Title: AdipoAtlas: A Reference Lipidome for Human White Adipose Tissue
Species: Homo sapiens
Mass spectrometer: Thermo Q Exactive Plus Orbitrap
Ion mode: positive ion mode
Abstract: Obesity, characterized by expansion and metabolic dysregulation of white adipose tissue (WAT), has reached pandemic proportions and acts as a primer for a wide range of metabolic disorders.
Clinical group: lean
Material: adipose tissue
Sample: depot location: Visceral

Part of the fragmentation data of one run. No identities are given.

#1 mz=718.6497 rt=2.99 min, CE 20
{53.060, 31} / {55.902, 30} / {59.050, 56} / {184.074, 100} / {320.886, 34}
{365.914, 36}

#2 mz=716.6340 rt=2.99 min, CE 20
{57.034, 14} / {59.050, 100} / {87.044, 14} / {89.060, 21} / {99.081, 8}
{101.060, 63} / {101.097, 9} / {102.068, 9} / {115.076, 17} / {117.091, 52}
{124.081, 9} / {131.089, 15} / {133.086, 22} / {146.094, 9} / {157.121, 8}
{168.108, 8} / {175.133, 31} / {177.112, 20} / {190.120, 15} / {204.136, 9}
{233.174, 16} / {681.575, 10}

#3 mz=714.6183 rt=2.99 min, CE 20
{59.050, 32} / {71.086, 6} / {72.991, 5} / {73.029, 6} / {101.097, 6}
{115.076, 7} / {117.091, 18} / {133.086, 7} / {157.067, 7} / {168.109, 7}
{175.133, 13} / {177.112, 8} / {227.200, 10} / {255.233, 6} / {313.272, 12}
{341.304, 16} / {413.306, 81} / {413.356, 7} / {441.339, 100} / {481.848, 5}
{579.536, 24} / {679.569, 68}

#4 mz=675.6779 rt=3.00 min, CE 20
{59.050, 100} / {65.896, 7} / {74.005, 6} / {102.068, 10} / {117.091, 68}
{133.087, 7} / {146.094, 11} / {168.106, 8} / {175.133, 40} / {177.112, 14}
{190.121, 8} / {199.125, 8} / {201.194, 7} / {233.175, 14} / {234.177, 8}
{279.132, 7} / {291.218, 10} / {311.254, 7}

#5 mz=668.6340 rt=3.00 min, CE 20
{59.050, 36} / {71.065, 77} / {71.070, 100} / {71.073, 33} / {85.016, 10}
{89.060, 11} / {95.872, 10} / {117.091, 33} / {175.133, 15} / {199.133, 17}
{359.028, 20} / {407.412, 11} / {447.694, 13} / {637.026, 11}

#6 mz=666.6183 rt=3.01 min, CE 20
{55.063, 5} / {57.034, 12} / {59.050, 100} / {73.066, 6} / {87.045, 10}
{89.060, 11} / {101.080, 5} / {101.097, 7} / {102.068, 5} / {115.076, 14}
{117.091, 70} / {118.095, 5} / {124.081, 7} / {133.086, 11} / {153.101, 5}
{175.132, 40} / {222.879, 9} / {233.174, 20} / {234.178, 5} / {241.154, 7}
{359.029, 12} / {404.497, 5}

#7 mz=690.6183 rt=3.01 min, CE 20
{57.034, 18} / {59.050, 100} / {87.045, 25} / {89.060, 11} / {109.076, 11}
{115.076, 13} / {117.091, 42} / {133.086, 27} / {146.094, 9} / {157.123, 10}
{158.126, 10} / {168.107, 14} / {171.137, 15} / {175.133, 34} / {177.112, 14}
{184.074, 9} / {233.175, 26} / {251.147, 9} / {291.218, 8} / {405.733, 9}
{528.379, 9} / {612.722, 9}

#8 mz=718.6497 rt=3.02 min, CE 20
{59.050, 34} / {117.091, 35} / {133.086, 55} / {138.130, 30} / {164.994, 29}
{184.073, 100} / {239.772, 27} / {327.686, 34} / {487.654, 32} / {521.530, 36}

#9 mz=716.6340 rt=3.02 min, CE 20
{57.034, 8} / {59.050, 100} / {73.029, 7} / {80.055, 10} / {87.045, 12}
{89.060, 14} / {99.081, 12} / {101.060, 54} / {102.068, 8} / {115.076, 11}
{117.091, 63} / {133.085, 25} / {146.094, 11} / {153.101, 9} / {160.109, 9}
{175.116, 9} / {175.133, 30} / {176.137, 6} / {177.113, 14} / {212.970, 7}
{221.139, 6} / {233.175, 27}

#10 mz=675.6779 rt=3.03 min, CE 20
{57.035, 8} / {59.050, 100} / {73.029, 8} / {87.044, 10} / {89.060, 9}
{99.081, 10} / {115.076, 11} / {117.091, 69} / {118.094, 10} / {124.081, 13}
{131.089, 9} / {133.086, 12} / {175.133, 49} / {197.130, 7} / {201.851, 7}
{233.175, 21} / {278.189, 8} / {399.212, 6} / {421.699, 7} / {604.858, 8}
{663.719, 7}

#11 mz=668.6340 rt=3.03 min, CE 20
{59.050, 100} / {89.060, 46} / {115.075, 34} / {117.091, 39} / {133.086, 50}
{150.900, 22} / {199.031, 24} / {199.133, 51} / {215.129, 33} / {227.200, 28}
{359.030, 56} / {369.300, 36} / {587.608, 24}

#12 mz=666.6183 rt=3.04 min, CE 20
{57.034, 13} / {59.050, 100} / {60.054, 6} / {71.067, 74} / {71.071, 23}
{71.074, 12} / {87.045, 8} / {89.060, 8} / {101.061, 6} / {115.076, 14}
{117.091, 87} / {145.069, 7} / {175.133, 41} / {176.136, 6} / {176.823, 6}
{197.128, 7} / {212.134, 8} / {221.139, 6} / {233.174, 28} / {349.260, 6}
{359.027, 8} / {588.081, 9}

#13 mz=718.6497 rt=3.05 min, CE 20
{59.050, 53} / {89.060, 40} / {127.873, 30} / {133.086, 39} / {184.074, 100}
{322.850, 33} / {408.704, 35}

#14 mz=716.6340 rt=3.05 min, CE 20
{57.034, 13} / {59.050, 100} / {73.029, 7} / {87.045, 11} / {89.060, 26}
{99.081, 8} / {101.060, 58} / {101.097, 9} / {102.068, 6} / {109.076, 6}
{115.076, 12} / {117.091, 56} / {124.081, 8} / {131.088, 11} / {133.086, 15}
{138.096, 6} / {146.094, 8} / {161.118, 6} / {175.118, 6} / {175.132, 28}
{177.112, 11} / {233.176, 25}

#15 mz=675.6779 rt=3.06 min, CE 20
{57.035, 9} / {59.050, 100} / {89.061, 6} / {101.097, 9} / {102.068, 7}
{115.076, 18} / {117.091, 75} / {118.095, 9} / {127.153, 7} / {133.086, 12}
{146.093, 8} / {168.107, 13} / {175.118, 6} / {175.133, 38} / {190.120, 10}
{200.804, 8} / {233.175, 21} / {234.146, 9}

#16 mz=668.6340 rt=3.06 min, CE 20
{59.050, 100} / {73.065, 24} / {87.045, 20} / {110.074, 20} / {115.076, 27}
{117.091, 50} / {133.086, 24} / {199.133, 34} / {215.127, 25} / {360.028, 35}
{409.333, 27} / {499.151, 22}

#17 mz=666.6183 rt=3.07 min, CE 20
{57.034, 8} / {59.050, 100} / {60.054, 5} / {89.060, 9} / {99.081, 8}
{99.996, 4} / {101.097, 5} / {115.076, 15} / {117.091, 85} / {118.095, 4}
{131.107, 6} / {133.086, 7} / {175.115, 5} / {175.133, 37} / {176.136, 5}
{177.113, 8} / {222.879, 7} / {233.175, 27} / {291.215, 6} / {359.029, 8}
{476.257, 6}

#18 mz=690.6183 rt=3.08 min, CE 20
{57.034, 16} / {59.050, 100} / {73.029, 12} / {87.045, 28} / {89.060, 21}
{115.075, 21} / {117.091, 62} / {133.086, 27} / {168.107, 12} / {171.138, 17}
{175.133, 36} / {177.112, 14} / {184.073, 12} / {190.119, 14} / {233.175, 28}

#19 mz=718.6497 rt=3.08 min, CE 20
{59.050, 39} / {117.091, 34} / {133.086, 38} / {184.073, 100}

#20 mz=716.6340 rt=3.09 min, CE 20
{57.034, 8} / {59.050, 100} / {73.029, 7} / {87.045, 11} / {87.063, 8}
{89.060, 21} / {101.060, 55} / {101.096, 9} / {103.076, 8} / {115.076, 17}
{117.091, 67} / {124.081, 7} / {131.088, 9} / {133.086, 22} / {168.108, 7}
{173.118, 7} / {175.133, 30} / {177.112, 16} / {221.139, 8} / {233.175, 16}
{337.242, 7} / {349.261, 7}

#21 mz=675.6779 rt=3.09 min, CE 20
{57.034, 7} / {59.050, 100} / {73.029, 7} / {73.066, 7} / {87.063, 9}
{99.080, 8} / {101.097, 8} / {102.068, 12} / {115.076, 15} / {117.091, 79}
{124.081, 10} / {133.086, 9} / {146.093, 15} / {168.107, 7} / {175.119, 6}
{175.133, 39} / {190.120, 7} / {233.175, 19} / {258.190, 7} / {291.217, 8}
{318.960, 8}

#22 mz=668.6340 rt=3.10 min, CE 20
{59.050, 100} / {86.863, 20} / {89.060, 45} / {117.091, 83} / {175.134, 29}
{199.133, 79} / {208.242, 26} / {215.128, 31} / {227.199, 30}

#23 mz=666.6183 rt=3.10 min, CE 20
{57.034, 9} / {59.050, 100} / {60.053, 7} / {87.045, 13} / {89.060, 8}
{99.081, 7} / {109.076, 6} / {115.076, 19} / {117.091, 75} / {124.081, 9}
{131.089, 7} / {133.086, 10} / {168.107, 10} / {175.120, 6} / {175.132, 35}
{176.136, 6} / {177.112, 6} / {188.223, 6} / {222.880, 7} / {233.175, 21}
{241.153, 6} / {418.727, 6}

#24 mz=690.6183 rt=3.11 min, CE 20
{57.034, 13} / {59.050, 66} / {71.068, 100} / {87.045, 23} / {89.060, 7}
{102.068, 8} / {115.076, 11} / {117.091, 34} / {124.081, 7} / {133.086, 12}
{146.094, 10} / {168.106, 7} / {171.138, 15} / {175.133, 33} / {177.112, 9}
{184.073, 11} / {221.021, 7} / {233.175, 20} / {291.216, 7} / {382.118, 6}
{419.495, 7} / {426.710, 6}

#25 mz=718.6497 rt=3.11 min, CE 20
{59.050, 46} / {89.060, 27} / {112.075, 29} / {117.091, 57} / {122.135, 30}
{184.073, 100} / {351.744, 28}

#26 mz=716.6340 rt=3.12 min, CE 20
{57.034, 13} / {59.050, 100} / {73.029, 7} / {87.045, 16} / {89.060, 20}
{101.060, 50} / {101.097, 13} / {115.076, 17} / {117.091, 53} / {124.080, 8}
{131.089, 15} / {133.086, 18} / {146.094, 7} / {159.100, 6} / {168.107, 6}
{175.133, 31} / {177.112, 12} / {190.120, 10} / {211.141, 6} / {233.175, 22}
{490.813, 6} / {569.504, 7}

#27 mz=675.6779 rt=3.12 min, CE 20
{51.900, 6} / {57.034, 9} / {59.050, 100} / {87.045, 11} / {89.061, 7}
{102.068, 10} / {108.086, 8} / {115.076, 18} / {117.091, 79} / {124.081, 13}
{133.087, 7} / {146.094, 8} / {168.107, 10} / {175.132, 45} / {177.113, 9}
{190.120, 13} / {200.803, 8} / {219.141, 8} / {222.106, 8} / {233.174, 31}
{234.179, 7} / {349.257, 7}

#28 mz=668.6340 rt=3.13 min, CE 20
{54.924, 21} / {59.050, 100} / {73.029, 27} / {89.061, 38} / {91.012, 22}
{117.091, 69} / {133.086, 25} / {175.134, 25} / {199.133, 51} / {227.201, 27}
{295.132, 25} / {304.705, 25} / {314.286, 30} / {449.132, 21}

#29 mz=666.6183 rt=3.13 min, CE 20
{57.034, 11} / {59.050, 100} / {64.887, 4} / {79.914, 4} / {89.060, 8}
{98.123, 5} / {99.081, 5} / {102.068, 5} / {111.881, 4} / {115.075, 9}
{116.902, 4} / {117.091, 64} / {124.081, 6} / {133.086, 8} / {175.118, 5}
{175.133, 27} / {203.981, 5} / {222.879, 5} / {233.176, 20} / {234.178, 6}
{291.218, 5} / {354.913, 4}

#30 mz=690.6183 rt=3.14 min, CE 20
{57.034, 13} / {59.050, 100} / {87.045, 22} / {89.060, 12} / {101.097, 12}
{102.068, 10} / {109.076, 10} / {115.076, 19} / {117.091, 61} / {133.086, 14}
{146.094, 8} / {153.968, 8} / {168.107, 14} / {171.139, 15} / {175.133, 31}
{177.113, 12} / {212.133, 10} / {221.200, 9} / {233.175, 25} / {291.217, 11}

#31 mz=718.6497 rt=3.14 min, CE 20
{59.050, 6} / {71.067, 100} / {71.071, 20} / {87.045, 8} / {117.091, 8}
{184.073, 22} / {304.815, 7} / {360.792, 8} / {497.422, 8} / {548.473, 7}

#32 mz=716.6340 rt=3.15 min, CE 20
{57.034, 16} / {59.050, 100} / {87.045, 19} / {89.060, 23} / {99.081, 10}
{101.060, 59} / {102.068, 7} / {103.076, 8} / {115.076, 11} / {117.091, 72}
{131.089, 16} / {133.086, 26} / {146.094, 9} / {153.101, 9} / {168.107, 10}
{175.133, 40} / {177.112, 13} / {190.120, 11} / {233.174, 26} / {255.231, 8}
{291.217, 10} / {414.250, 7}

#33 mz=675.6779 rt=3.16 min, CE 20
{52.918, 5} / {57.034, 20} / {59.050, 100} / {87.045, 6} / {89.060, 7}
{115.076, 16} / {117.091, 56} / {118.094, 6} / {124.080, 5} / {131.088, 8}
{133.086, 11} / {138.097, 5} / {146.094, 11} / {168.107, 8} / {175.116, 9}
{175.133, 47} / {177.112, 6} / {190.120, 9} / {200.804, 6} / {227.199, 6}
{233.175, 27} / {234.145, 7}

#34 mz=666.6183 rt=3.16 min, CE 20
{57.034, 11} / {59.050, 100} / {73.029, 5} / {87.045, 5} / {89.060, 7}
{99.081, 6} / {101.097, 7} / {102.068, 5} / {115.076, 6} / {117.091, 58}
{118.095, 5} / {133.086, 9} / {146.094, 9} / {168.107, 9} / {175.116, 9}
{175.133, 35} / {177.113, 4} / {186.128, 5} / {222.878, 5} / {233.173, 18}
{291.217, 5} / {349.258, 6}

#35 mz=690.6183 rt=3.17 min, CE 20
{57.034, 14} / {59.050, 100} / {73.029, 7} / {87.045, 21} / {89.060, 16}
{115.075, 15} / {117.091, 53} / {124.080, 9} / {133.086, 12} / {146.094, 9}
{153.102, 10} / {168.106, 10} / {171.138, 16} / {173.118, 10} / {175.133, 28}
{177.112, 18} / {190.120, 8} / {221.136, 9} / {233.175, 23} / {237.928, 7}
{291.216, 8}

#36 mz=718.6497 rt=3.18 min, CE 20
{59.050, 50} / {73.029, 41} / {89.060, 35} / {95.106, 34} / {115.077, 36}
{117.092, 40} / {133.086, 52} / {184.073, 100} / {395.924, 38} / {515.820, 38}
{693.472, 37}

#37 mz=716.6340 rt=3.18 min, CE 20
{57.034, 11} / {59.050, 100} / {71.066, 49} / {71.070, 44} / {71.073, 11}
{87.045, 13} / {89.061, 24} / {99.081, 12} / {101.060, 55} / {101.097, 8}
{115.076, 16} / {117.091, 67} / {124.081, 13} / {131.089, 14} / {133.086, 20}
{146.094, 13} / {173.116, 8} / {175.133, 29} / {177.112, 19} / {190.120, 10}
{233.175, 36} / {291.217, 8}

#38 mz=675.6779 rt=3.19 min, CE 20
{57.035, 11} / {59.050, 100} / {80.055, 6} / {87.045, 13} / {89.060, 6}
{99.081, 8} / {101.096, 8} / {102.068, 8} / {115.076, 22} / {117.091, 75}
{118.095, 6} / {124.081, 11} / {133.087, 10} / {146.094, 6} / {153.101, 6}
{175.118, 7} / {175.133, 34} / {177.112, 7} / {190.120, 9} / {233.174, 24}
{243.152, 5} / {291.217, 8}

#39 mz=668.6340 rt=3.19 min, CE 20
{59.050, 86} / {86.921, 32} / {117.091, 100} / {133.086, 59} / {175.134, 50}
{199.133, 75} / {203.990, 39} / {215.129, 64} / {227.199, 38} / {309.229, 32}

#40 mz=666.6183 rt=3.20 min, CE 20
{57.034, 11} / {59.050, 100} / {73.029, 5} / {87.044, 10} / {89.060, 8}
{99.081, 5} / {101.097, 9} / {103.112, 5} / {115.076, 16} / {117.091, 68}
{131.088, 6} / {133.085, 6} / {157.122, 4} / {175.133, 35} / {177.112, 10}
{219.144, 4} / {221.139, 4} / {233.175, 24} / {291.216, 7} / {320.899, 5}
{359.029, 5} / {436.755, 4}

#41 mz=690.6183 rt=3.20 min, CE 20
{57.034, 13} / {59.050, 100} / {73.029, 7} / {87.045, 28} / {87.063, 8}
{89.060, 8} / {99.081, 7} / {101.096, 8} / {102.069, 6} / {109.076, 7}
{115.076, 11} / {117.091, 58} / {133.086, 9} / {146.095, 10} / {168.107, 16}
{171.138, 12} / {175.132, 32} / {186.127, 7} / {190.119, 8} / {191.129, 6}
{212.134, 8} / {233.175, 20}

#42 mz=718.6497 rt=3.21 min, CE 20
{59.050, 49} / {89.060, 30} / {117.092, 36} / {184.074, 100} / {320.195, 30}
{531.094, 32}

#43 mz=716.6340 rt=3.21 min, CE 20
{57.034, 11} / {59.050, 100} / {73.029, 10} / {87.045, 13} / {89.060, 20}
{101.060, 57} / {101.097, 9} / {109.076, 10} / {115.076, 15} / {116.084, 7}
{117.091, 59} / {133.086, 16} / {146.093, 12} / {159.101, 7} / {168.108, 8}
{175.116, 9} / {175.133, 46} / {177.112, 17} / {190.120, 17} / {199.125, 7}
{233.175, 28} / {291.217, 8}

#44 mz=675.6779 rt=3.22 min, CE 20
{57.034, 13} / {59.050, 100} / {73.029, 5} / {89.060, 9} / {101.097, 7}
{102.068, 6} / {115.076, 14} / {117.091, 63} / {118.095, 10} / {131.089, 6}
{133.086, 12} / {146.094, 10} / {168.107, 14} / {175.133, 38} / {176.136, 6}
{177.112, 11} / {181.184, 5} / {190.120, 15} / {190.961, 5} / {212.132, 6}
{233.175, 26} / {262.196, 6}

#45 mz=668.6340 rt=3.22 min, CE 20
{59.050, 100} / {100.964, 19} / {115.076, 32} / {117.091, 63} / {175.133, 43}
{199.134, 43} / {233.175, 32} / {286.769, 23} / {369.302, 24}

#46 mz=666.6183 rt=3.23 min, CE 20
{57.034, 9} / {59.050, 100} / {60.053, 6} / {87.045, 7} / {101.096, 9}
{115.076, 20} / {117.091, 64} / {118.094, 6} / {124.081, 5} / {133.086, 13}
{146.094, 8} / {157.122, 5} / {168.107, 8} / {175.118, 8} / {175.133, 36}
{177.113, 7} / {221.137, 9} / {233.174, 23} / {291.216, 10} / {349.259, 6}
{489.175, 6} / {525.443, 5}

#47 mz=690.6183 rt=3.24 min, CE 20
{57.034, 8} / {59.050, 100} / {73.029, 8} / {87.045, 11} / {89.060, 11}
{99.081, 9} / {101.097, 13} / {102.068, 8} / {115.076, 17} / {117.091, 71}
{131.089, 8} / {133.086, 15} / {146.094, 13} / {153.102, 12} / {168.107, 14}
{171.138, 13} / {175.117, 9} / {175.133, 28} / {177.112, 13} / {212.133, 10}
{221.140, 9} / {233.175, 28}

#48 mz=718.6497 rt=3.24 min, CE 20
{59.050, 50} / {89.060, 35} / {101.105, 21} / {117.091, 28} / {133.086, 22}
{184.073, 100} / {433.084, 22}

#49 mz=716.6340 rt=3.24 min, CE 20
{57.034, 15} / {59.050, 100} / {87.045, 11} / {89.060, 16} / {101.060, 53}
{101.097, 7} / {102.069, 7} / {108.086, 9} / {115.076, 20} / {117.091, 71}
{124.081, 7} / {131.089, 10} / {133.086, 18} / {146.094, 12} / {168.107, 12}
{175.118, 8} / {175.133, 42} / {177.112, 16} / {190.120, 16} / {221.139, 9}
{233.174, 30} / {291.217, 10}

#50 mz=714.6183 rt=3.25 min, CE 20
{57.034, 16} / {58.052, 13} / {59.050, 100} / {63.992, 13} / {71.933, 12}
{89.060, 17} / {101.060, 30} / {115.076, 18} / {117.091, 73} / {119.085, 21}
{142.860, 12} / {155.843, 12} / {157.122, 14} / {175.133, 31} / {233.174, 23}
{244.891, 13} / {262.097, 12} / {320.364, 15} / {413.308, 24} / {441.338, 26}
{585.117, 16} / {679.572, 35}

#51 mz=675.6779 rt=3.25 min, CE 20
{57.034, 11} / {59.050, 100} / {71.064, 12} / {71.068, 79} / {71.071, 15}
{87.045, 10} / {89.060, 7} / {99.081, 9} / {101.096, 8} / {102.068, 8}
{115.075, 16} / {117.091, 74} / {124.081, 11} / {133.086, 12} / {146.093, 8}
{175.117, 7} / {175.133, 36} / {177.112, 11} / {190.120, 14} / {212.133, 9}
{233.175, 20} / {234.146, 7}

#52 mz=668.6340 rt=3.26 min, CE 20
{57.034, 24} / {59.050, 100} / {117.091, 43} / {132.175, 20} / {133.086, 23}
{175.133, 22} / {199.133, 47} / {215.129, 32} / {233.174, 27}

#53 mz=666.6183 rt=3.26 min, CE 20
{57.034, 9} / {59.050, 100} / {73.029, 5} / {73.066, 6} / {87.045, 10}
{89.060, 6} / {99.081, 7} / {101.096, 6} / {115.075, 9} / {117.091, 66}
{124.081, 7} / {133.086, 6} / {146.094, 6} / {153.101, 6} / {168.107, 6}
{175.118, 6} / {175.133, 35} / {177.112, 7} / {190.120, 10} / {222.879, 7}
{233.175, 14} / {291.218, 6}

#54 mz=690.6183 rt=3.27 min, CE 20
{57.034, 14} / {59.050, 100} / {73.029, 9} / {87.045, 12} / {89.060, 11}
{102.068, 7} / {115.075, 15} / {117.091, 56} / {118.095, 6} / {124.081, 11}
{131.089, 13} / {133.086, 13} / {153.102, 8} / {168.107, 21} / {171.138, 6}
{175.116, 8} / {175.133, 32} / {177.112, 11} / {184.073, 9} / {221.138, 9}
{233.175, 27} / {291.217, 9}

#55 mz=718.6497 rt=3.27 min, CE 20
{59.050, 63} / {89.060, 34} / {117.091, 32} / {119.027, 28} / {133.086, 51}
{184.074, 100} / {188.824, 26} / {249.216, 27} / {277.000, 28} / {309.276, 33}
{505.815, 26} / {518.927, 31}

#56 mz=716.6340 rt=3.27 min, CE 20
{57.034, 12} / {59.050, 100} / {73.029, 8} / {87.045, 9} / {89.060, 16}
{99.081, 8} / {101.060, 54} / {101.096, 9} / {108.086, 9} / {109.076, 7}
{115.075, 14} / {117.091, 81} / {124.081, 9} / {131.089, 15} / {133.086, 21}
{146.094, 12} / {168.107, 11} / {175.133, 33} / {177.112, 16} / {190.120, 13}
{233.175, 25} / {234.179, 7}

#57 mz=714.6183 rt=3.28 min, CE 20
{57.034, 13} / {59.050, 100} / {87.045, 13} / {99.081, 12} / {101.060, 20}
{115.076, 12} / {117.091, 61} / {119.086, 16} / {133.086, 13} / {175.132, 35}
{182.007, 10} / {233.174, 21} / {266.868, 11} / {345.667, 10} / {413.309, 23}
{441.336, 19} / {679.573, 27}

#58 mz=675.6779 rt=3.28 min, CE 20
{57.034, 13} / {59.050, 100} / {87.045, 9} / {89.060, 8} / {102.068, 8}
{115.076, 16} / {117.091, 76} / {124.081, 15} / {131.089, 9} / {133.086, 12}
{146.093, 9} / {153.101, 6} / {168.107, 8} / {175.118, 7} / {175.133, 41}
{177.112, 8} / {190.120, 11} / {200.802, 8} / {212.133, 8} / {220.149, 7}
{233.175, 16} / {291.215, 6}

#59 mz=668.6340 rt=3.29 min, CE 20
{59.050, 40} / {71.065, 50} / {71.070, 100} / {71.073, 20} / {87.045, 12}
{115.076, 12} / {116.076, 8} / {117.091, 35} / {131.897, 7} / {133.086, 12}
{175.133, 15} / {199.133, 25} / {215.127, 12} / {272.126, 8} / {369.298, 16}

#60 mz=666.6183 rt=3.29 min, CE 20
{57.034, 12} / {59.050, 100} / {87.045, 6} / {89.060, 6} / {102.068, 9}
{115.076, 16} / {116.083, 5} / {117.091, 60} / {118.095, 6} / {124.081, 8}
{131.089, 6} / {146.094, 7} / {153.101, 6} / {168.107, 9} / {175.133, 35}
{176.137, 6} / {177.113, 6} / {190.120, 6} / {221.138, 7} / {222.879, 7}
{233.174, 20} / {291.216, 8}
